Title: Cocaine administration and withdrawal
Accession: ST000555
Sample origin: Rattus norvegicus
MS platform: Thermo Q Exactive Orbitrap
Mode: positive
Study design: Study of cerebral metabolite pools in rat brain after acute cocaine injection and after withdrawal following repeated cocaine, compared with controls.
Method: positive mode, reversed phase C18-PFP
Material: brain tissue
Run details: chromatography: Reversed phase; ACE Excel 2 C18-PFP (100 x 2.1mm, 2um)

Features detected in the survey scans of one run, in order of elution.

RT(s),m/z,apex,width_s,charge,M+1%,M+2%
179,210.1,4.7e4,14,-,-,-
179,659.6,4.7e4,4,-,-,-
179,820.3,3.3e4,2,-,-,-
179,734.8,3.2e4,3,-,-,-
179,894.1,3.0e4,5,-,-,-
179,736.9,2.9e4,3,-,-,-
179,711.0,2.7e4,5,-,-,-
180,638.8,1.2e5,3,1,39,-
180,511.0,7.1e4,4,-,-,-
180,486.3,6.8e4,2,-,-,-
180,851.0,6.4e4,2,1,49,-
180,615.4,5.4e4,2,-,-,-
180,842.3,4.8e4,3,1,53,-
180,911.7,4.6e4,4,-,-,-
180,724.5,3.8e4,3,-,-,-
180,538.8,3.8e4,2,-,-,-
180,754.2,3.4e4,2,-,-,-
180,685.6,2.9e4,6,-,-,-
180,543.4,2.8e4,6,-,-,-
180,699.2,2.6e4,4,-,-,-
180,593.3,2.6e4,3,-,-,-
180,810.6,1.2e5,3,-,-,-
180,729.7,7.4e4,4,-,-,-
180,682.6,4.5e4,4,-,-,-
180,755.0,4.2e4,3,-,-,-
180,581.1,3.6e4,2,-,-,-
180,605.2,3.1e4,3,-,-,-
180,457.5,2.8e4,2,-,-,-
180,255.1,2.7e4,4,-,-,-
180,745.8,2.7e4,4,-,-,-
180,663.4,2.6e4,5,-,-,-
180,638.4,1.1e5,3,-,-,-
180,683.0,8.5e4,3,-,-,-
180,613.1,6.6e4,2,-,-,-
180,640.4,5.3e4,2,-,-,-
180,722.4,4.6e4,3,-,-,-
180,559.4,4.2e4,2,-,-,-
180,632.6,4.1e4,3,-,-,-
180,850.5,4.0e4,6,1,85,-
180,262.1,3.9e4,3,-,-,-
